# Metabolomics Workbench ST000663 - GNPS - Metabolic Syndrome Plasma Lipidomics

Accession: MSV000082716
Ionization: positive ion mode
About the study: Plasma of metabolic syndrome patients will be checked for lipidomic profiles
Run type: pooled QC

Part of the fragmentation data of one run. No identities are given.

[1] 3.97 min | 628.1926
   peak_mz     I(rel)
---------------------
  207.0323         60
  223.0638        321
  266.9990        193
  281.0511        234
  285.0094         76
  297.0825        108
  299.0614         56
  341.0176        220
  355.0697       1000
  359.0276         47
  371.1007        866
  429.0881        202
  445.1196        294
  593.1564         74
  611.1656         46
  628.1923        306

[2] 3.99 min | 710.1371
   peak_mz     I(rel)
---------------------
  135.0630        291
  197.0762         96
  502.0673         41
  525.0181        144
  537.0197       1000
  599.0295        390
  615.0591        342
  650.1075        231
  650.1417         52
  675.0978        177
  693.1111         43
  710.1337        209

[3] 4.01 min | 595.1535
   peak_mz     I(rel)
---------------------
   73.0458         88
  221.0809        444
  223.0839        383
  279.2346        128
  350.8948        144
  355.0628        370
  355.0772        410
  356.0410         97
  356.0718        467
  357.0691       1000
  402.9969        154
  414.9390         87
  414.9554        365
  415.0432        209
  417.0439        105
  426.8760        159
  432.9524        213
  440.1134        161

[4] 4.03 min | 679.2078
   peak_mz     I(rel)
---------------------
   69.0453       1000
   69.0502        126
  252.9021        121
  444.9751        641
  474.8151        166
  548.9668        356
  582.8712        183
  618.9443        567

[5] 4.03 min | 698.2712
   peak_mz     I(rel)
---------------------
   88.0714         56
   88.1120        958
  355.0643        113
  443.7701        126
  663.1724        115
  698.2641       1000

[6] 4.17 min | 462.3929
   peak_mz     I(rel)
---------------------
  147.0725        205
  149.0483        103
  151.0742        312
  165.0905        330
  166.0860        306
  175.1117         90
  191.1066         70
  203.1081        378
  231.1386        103
  340.0026        125
  341.0093        281
  427.3500        426
  427.3719        175
  429.0833        304
  444.3785       1000
  444.3957        780
  445.1167        750
  462.3863        917

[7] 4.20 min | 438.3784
   peak_mz     I(rel)
---------------------
   89.0637        161
  127.1082         67
  133.0877        159
  149.0210        281
  155.0303         74
  173.0436        250
  239.1467       1000
  257.9691        190
  273.9895        130
  274.9704        109
  285.1657        477
  308.0338        115
  393.2929        156
  397.2899        922
  415.3068        441
  421.2836        243
  421.3496         67
  438.3792        742

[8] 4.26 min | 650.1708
   peak_mz     I(rel)
---------------------
   75.0278         63
  135.0615        801
  197.0766        260
  326.9652        613
  344.9751         81
  388.9796        411
  406.9845        123
  477.0001        253
  477.0489       1000
  527.0046         80
  539.0173        431
  539.0612        828
  555.0513        239
  555.0964        389
  615.0922        273
  615.1407        223
  633.1441        117
  650.1649        680

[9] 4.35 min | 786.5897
   peak_mz     I(rel)
---------------------
  149.0219         10
  184.0735        186
  305.1420         11
  355.0693          8
  379.2080         24
  396.2374         41
  396.2895         35
  751.2225         17
  786.5940       1000

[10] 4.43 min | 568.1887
   peak_mz     I(rel)
---------------------
  223.0640        289
  237.0791        449
  266.9962        143
  281.0515        758
  299.0570        252
  318.7661        104
  341.0236        229
  344.9807        108
  355.0688        949
  359.0245        111
  371.1024        717
  400.9864        117
  415.0431        119
  448.1020         93
  503.1251        205
  519.1246        507
  519.1714        233
  568.1858       1000

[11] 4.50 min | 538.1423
   peak_mz     I(rel)
---------------------
  207.0316        419
  209.0113         61
  223.0630       1000
  225.0431        232
  281.0507        905
  297.0833         91
  299.0608        342
  503.1074         86
  521.1171        302
  538.1454        196

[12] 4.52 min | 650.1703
   peak_mz     I(rel)
---------------------
   75.0263        111
  135.0626        667
  197.0764        261
  215.0919        102
  326.9649        393
  388.9777        306
  388.9995        145
  423.8885        128
  437.9049         97
  465.0484        134
  477.0513       1000
  539.0479        306
  539.0605        270
  539.0748        315
  539.1013        108
  555.0936        540
  650.1623        495

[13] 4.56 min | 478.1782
   peak_mz     I(rel)
---------------------
   88.1133       1000
  207.0328        136
  221.0839        225
  223.0635        223
  225.0428         95
  239.0981         51
  265.0316         54
  266.9972        215
  281.0518        746
  285.0015         78
  297.0829        333
  299.0659        148
  313.8772         62
  355.0672        558
  355.8474         66
  371.1009        874
  373.9344         76
  478.1771        316

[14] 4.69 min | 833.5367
   peak_mz     I(rel)
---------------------
  163.1118         45
  217.1555         52
  219.1722        354
  355.0656         70
  498.2264         81
  524.2719        186
  562.3365         56
  585.9888         52
  592.2610        169
  659.9947        438
  704.3834        105
  710.0293         48
  722.0016        104
  722.0381        128
  738.0375        137
  798.0864        168
  816.1042         82
  833.5377       1000

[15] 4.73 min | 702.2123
   peak_mz     I(rel)
---------------------
  207.0309         56
  223.0624        130
  266.9995        113
  268.9744         37
  281.0500        165
  285.0100         38
  297.0815        120
  299.0529         39
  341.0201        241
  355.0690        824
  359.0275         53
  371.0992        629
  415.0319         38
  429.0884        469
  445.1197        370
  667.1801        167
  685.2093         49
  702.2131       1000

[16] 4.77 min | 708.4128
   peak_mz     I(rel)
---------------------
   88.1135        243
  708.4121       1000

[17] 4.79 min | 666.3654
   peak_mz     I(rel)
---------------------
  433.1563         39
  509.1815        113
  565.2463         75
  621.3055        888
  666.3632       1000

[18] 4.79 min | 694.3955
   peak_mz     I(rel)
---------------------
   74.0980        129
  184.0695          6
  223.0598          8
  271.2123          9
  509.1745         12
  565.2625          6
  579.5281        141
  621.2875         13
  621.3096         30
  621.3481         10
  692.1675          7
  694.3945       1000

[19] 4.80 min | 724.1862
   peak_mz     I(rel)
---------------------
  102.1281        418
  103.1311         96
  135.0645         99
  384.9523        111
  400.9892        473
  461.9387        183
  462.9951        271
  539.0126         88
  539.0613        110
  539.0798         66
  551.0105        148
  551.0321         44
  551.0714        403
  613.0392        144
  613.0630         70
  667.2061        146
  683.2300       1000
  724.1782        415

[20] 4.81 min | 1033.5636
   peak_mz     I(rel)
---------------------
  413.2641        531
  621.3158         52
  643.2892        889
 1033.5640       1000

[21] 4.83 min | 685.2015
   peak_mz     I(rel)
---------------------
  223.0652         70
  267.0025         43
  341.0146        224
  355.0654        184
  371.0922         69
  371.1072         50
  429.0879        210
  430.0789         73
  445.1212        104
  643.2896        586
  644.2942       1000

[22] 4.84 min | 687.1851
   peak_mz     I(rel)
---------------------
  223.0618        109
  355.0834        138
  357.0648        138
  371.1042        470
  373.0885        106
  373.1076        106
  429.0807        114
  430.0901        190
  431.0871        152
  447.1208        245
  563.1071         87
  627.3193         46
  627.3305        336
  645.3190       1000
  645.3611         47

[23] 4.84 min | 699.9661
   peak_mz     I(rel)
---------------------
  184.0746       1000

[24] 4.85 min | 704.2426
   peak_mz     I(rel)
---------------------
  223.0646        331
  281.0523        287
  283.0499        212
  341.0189        340
  343.0168        398
  355.0706        818
  356.0718        501
  357.0690       1000
  371.1018        761
  372.1027        464
  373.1003        961
  429.0892        419
  430.0900        323
  431.0875        865
  445.1209        382
  446.1217        299
  447.1193        809
  669.1739        427

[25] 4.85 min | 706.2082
   peak_mz     I(rel)
---------------------
  343.0160        153
  355.0690        110
  356.0693        132
  357.0679        418
  358.0677        191
  359.0643        211
  372.1008        111
  373.0990        354
  374.0993        150
  375.0964        186
  431.0863        243
  432.0874        134
  433.0842        193
  447.1174        213
  448.1177        125
  449.1136        199
  671.1702        161
  706.2084       1000

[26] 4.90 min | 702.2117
   peak_mz     I(rel)
---------------------
  207.0323         46
  223.0639        234
  266.9993        160
  281.0513        277
  285.0100         52
  297.0825        153
  299.0621         55
  315.0927         41
  341.0181        425
  355.0699       1000
  359.0283         83
  371.1011        863
  429.0882        663
  445.1193        583
  519.1362         52
  667.1736        175
  702.2106        925

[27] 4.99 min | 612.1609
   peak_mz     I(rel)
---------------------
  207.0319         93
  223.0637        230
  225.0438         43
  266.9972        130
  281.0507        881
  297.0825        383
  299.0612        262
  355.0692       1000
  371.1010        370
  373.0781         41
  595.1334        161
  612.1620        578

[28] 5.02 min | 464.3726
   peak_mz     I(rel)
---------------------
   74.0987       1000
  117.0730        549
  149.0200        191
  149.0450        691
  223.0638        612
  317.9202        279
  341.0184        505
  343.0168        398
  343.9986        290
  391.2845        386
  429.0907        910
  429.3729        243
  431.0686        567
  435.3359        244
  446.3337        165
  447.1098        784
  447.1240        289
  447.3496        248

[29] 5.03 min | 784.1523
   peak_mz     I(rel)
---------------------
  135.0620        132
  184.0753         64
  197.0763         42
  460.9478        332
  522.9597        308
  599.0357        104
  611.0361       1000
  629.0449         40
  673.0496        176
  677.0840         70
  689.0771        145
  749.1139         50
  784.1572        484

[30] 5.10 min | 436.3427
   peak_mz     I(rel)
---------------------
   71.0871         76
  149.0215        873
  149.0318        111
  229.9359        138
  256.9671        146
  391.2806       1000
  419.2938        279
  419.3212        513

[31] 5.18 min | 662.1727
   peak_mz     I(rel)
---------------------
  135.0621        332
  197.0771        117
  326.9652        126
  387.0027        226
  388.9815        158
  400.9829        575
  400.9988        279
  403.0355        112
  465.0477        484
  477.0505       1000
  481.0780        401
  489.0562        424
  539.0632        445
  551.0865        123
  555.1048        640
  567.0921        108
  627.1575        105
  662.1721        591

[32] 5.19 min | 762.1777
   peak_mz     I(rel)
---------------------
  223.0612        140
  281.0469        176
  355.0692        619
  371.1031        472
  400.9828        169
  415.0359        343
  429.0948        129
  431.0673        177
  474.9976        224
  489.0504        253
  505.0815        141
  563.0760        339
  579.1050        774
  711.1021        118
  727.1323        131
  727.1619        151
  745.1523         94
  762.1783       1000

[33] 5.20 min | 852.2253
   peak_mz     I(rel)
---------------------
  149.0464         29
  223.0615         78
  266.9975         24
  281.0473        116
  297.0730         23
  297.0853         40
  341.0085         37
  341.0257         53
  355.0699        538
  371.0979        323
  373.0703         24
  415.0361         29
  429.0878        341
  445.1059         25
  445.1241        160
  447.0977         44
  691.1540         25
  852.2257       1000

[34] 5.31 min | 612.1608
   peak_mz     I(rel)
---------------------
  207.0319         90
  223.0633        228
  225.0411         46
  266.9965         52
  281.0502       1000
  297.0816        543
  299.0602        281
  355.0695        694
  371.0965         46
  373.0800         65
  595.1334        177
  612.1612        412

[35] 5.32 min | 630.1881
   peak_mz     I(rel)
---------------------
  207.0307        117
  223.0597        215
  266.9971        225
  281.0507        260
  297.0820         80
  299.0755        118
  355.0698       1000
  357.0733         83
  371.0975        670
  431.0938         55
  445.1255        107
  465.9526         71
  484.0878         58
  630.1896        834

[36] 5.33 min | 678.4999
   peak_mz     I(rel)
---------------------
  184.0735        341
  291.2233         24
  328.9353         31
  661.4496         77
  678.5043       1000

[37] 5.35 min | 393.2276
   peak_mz     I(rel)
---------------------
   57.0764         52
   71.0876         61
  121.0301         78
  149.0219       1000
  150.0254        684
  151.0272        484
  167.0300         75
  168.0365        154
  169.0359         77
  271.9394         62
  272.9376         62
  279.1533         42
  281.1633        105
  393.2298         99

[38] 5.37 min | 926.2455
   peak_mz     I(rel)
---------------------
  223.0627        177
  281.0491        310
  297.0766        189
  299.0625        186
  324.9886         56
  341.0166        193
  355.0692        867
  359.0290         74
  371.1008       1000
  415.0431         79
  429.0918        393
  445.1233        732
  503.1031         56
  519.1440        225
  521.1104        137
  595.1305         46

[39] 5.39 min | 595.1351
   peak_mz     I(rel)
---------------------
  223.0628         40
  281.0473       1000
  282.8771        182
  297.0776        514
  299.0588        375
  355.0668        886
  382.9994         53
  414.9514        442
  430.8654         56
  470.8346         59
  470.8698        235
  532.2968        125
  534.9930        125
  595.1348        132

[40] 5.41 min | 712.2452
   peak_mz     I(rel)
---------------------
  281.0541        142
  415.0314        109
  503.1051        221
  661.1708        105
  677.2083       1000
  695.2296        156
  712.2479        815

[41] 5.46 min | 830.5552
   peak_mz     I(rel)
---------------------
  184.0736        276
  222.0864         17
  355.0630         23
  550.3522         90
  604.3804         15
  605.4060        353
  630.3875         16
  634.3983         24
  644.4244         26
  645.4338         57
  645.4670         38
  674.4406         20
  685.4594        106
  772.5460         17
  795.2293         38
  830.5513       1000

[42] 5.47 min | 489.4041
   peak_mz     I(rel)
---------------------
   59.0628        230
  204.9910         93
  429.2585        101
  431.3522        135
  431.3717         51
  436.2150         68
  489.4007       1000

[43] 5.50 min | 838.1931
   peak_mz     I(rel)
---------------------
  355.0618         57
  356.0640        172
  357.0568         61
  357.0720        115
  371.0923         93
  372.0962         58
  429.0895         54
  491.0772         67
  507.0841         68
  564.0620        101
  564.1036        115
  565.0665        178
  581.0996         97
  581.1191         58
  655.1266        217
  787.1260         85
  803.1462        160
  838.1946       1000

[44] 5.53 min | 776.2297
   peak_mz     I(rel)
---------------------
  223.0633        180
  266.9993        142
  281.0510        400
  285.0089         49
  297.0818        183
  299.0619        102
  341.0185        363
  355.0699        941
  359.0285         84
  371.1014       1000
  389.1100         71
  415.0367         86
  429.0887        599
  445.1198        587
  503.1074        385
  519.1381        147
  741.1953        365
  776.2299        935

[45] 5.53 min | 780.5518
   peak_mz     I(rel)
---------------------
  283.0500        337
  343.0163        309
  355.0697        367
  356.0705        411
  357.0678        972
  358.0677        373
  359.0654        382
  371.1010        400
  372.1017        416
  373.0995       1000
  374.0983        409
  375.0977        412
  431.0864        486
  447.1189        548
  449.1154        360
  507.1025        315
  745.1921        904
  780.5472        436

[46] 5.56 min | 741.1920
   peak_mz     I(rel)
---------------------
   73.0494         46
  147.0635        122
  184.0743         73
  221.0833        303
  281.0519        635
  299.0679        256
  341.0191        390
  350.3467        101
  355.0685        114
  355.0899         76
  415.0378         55
  415.0507         82
  429.0881        404
  503.1121       1000
  616.9365        134
  626.3351        135
  741.1887        709

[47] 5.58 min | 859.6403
   peak_mz     I(rel)
---------------------
   83.0879         45
  100.1127        374
  101.1147         47
  413.2673       1000
  469.3647        149
  686.0554        131
  758.5674         61
  799.1362         85
  799.1689        111
  799.5098         91
  859.6404        275

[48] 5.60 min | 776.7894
   peak_mz     I(rel)
---------------------
  207.0322         50
  223.0636        147
  266.9995        181
  281.0519        406
  285.0092         68
  297.0824        135
  299.0618         97
  341.0182        377
  355.0705       1000
  359.0280         84
  371.1018        803
  389.1105         48
  415.0349         75
  429.0890        455
  445.1204        475
  503.1073        306
  519.1374        108
  741.1942        270

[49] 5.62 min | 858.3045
   peak_mz     I(rel)
---------------------
  100.1138        107
  135.0615         41
  353.0342         76
  354.0437         40
  460.9600         22
  522.9811         42
  534.9753        255
  596.9930        196
  673.0504         82
  685.0085         27
  685.0544        427
  685.1016         27
  735.0880         22
  747.0673         67
  751.0962         47
  798.1580        272
  798.2144         48
  858.3079       1000

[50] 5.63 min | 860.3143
   peak_mz     I(rel)
---------------------
  100.1129        172
  102.1292        297
  135.0610         58
  413.2726         88
  534.9599         72
  535.9822         48
  536.9443        101
  536.9803        153
  598.9915        147
  674.1019         64
  675.0311         97
  686.0481        195
  687.0567        807
  737.0389         50
  749.0496         57
  765.1262        137
  800.1447        240
  860.3103       1000

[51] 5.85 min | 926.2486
   peak_mz     I(rel)
---------------------
  223.0659         48
  281.0489         78
  297.0786         29
  299.0623         25
  341.0163         67
  355.0707        428
  371.0994        333
  373.0787         19
  429.0852        217
  445.1174        183
  447.1038         51
  503.1075         28
  519.1356         33
  521.1153         60
  926.2423       1000

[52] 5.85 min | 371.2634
   peak_mz     I(rel)
---------------------
   86.0992         32
  104.1098         23
  129.0597        105
  162.9464        307
  184.0756         47
  264.2727        131
  268.2645         85
  268.9762         38
  362.2599        388
  371.2663       1000

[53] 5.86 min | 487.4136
   peak_mz     I(rel)
---------------------
   97.0765         29
  165.0875        113
  203.1030        293
  283.2000         99
  399.3276        176
  427.3600         61
  487.4200       1000

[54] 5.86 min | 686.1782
   peak_mz     I(rel)
---------------------
  207.0285         48
  223.0604        105
  266.9984        184
  281.0504        215
  285.0076         57
  297.0811        131
  341.0207        142
  355.0686       1000
  371.1016        887
  429.0846        177
  445.1102         61
  445.1239         44
  686.1792        886

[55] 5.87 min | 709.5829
   peak_mz     I(rel)
---------------------
  496.5042         19
  502.5012         27
  526.5157        159
  650.5054        338
  709.5777       1000

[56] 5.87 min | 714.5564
   peak_mz     I(rel)
---------------------
  184.0720        329
  520.5054        124
  542.4847        125
  542.5067         68
  573.4835        164
  666.4804        288
  685.5776         42
  703.5752       1000
  714.5519        585

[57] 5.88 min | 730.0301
   peak_mz     I(rel)
---------------------
  184.0710        233
  264.2689         56
  470.2800         91
  502.5022        136
  520.4958         52
  730.0363       1000

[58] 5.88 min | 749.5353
   peak_mz     I(rel)
---------------------
  264.2704         30
  372.0989        132
  444.2131        174
  462.7922         39
  478.3195         40
  500.3207         82
  502.4871         62
  520.5039        104
  521.5283         42
  555.7097         86
  577.5066         66
  723.0460         74
  729.1976         49
  729.2202         86
  729.5635         99
  749.5361       1000

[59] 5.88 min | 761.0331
   peak_mz     I(rel)
---------------------
  184.0744        562
  185.0764         45
  186.0806         49
  520.4975         95
  524.3004        178
  731.5109         48
  761.0347       1000

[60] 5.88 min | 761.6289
   peak_mz     I(rel)
---------------------
  184.0729        310
  703.5718       1000
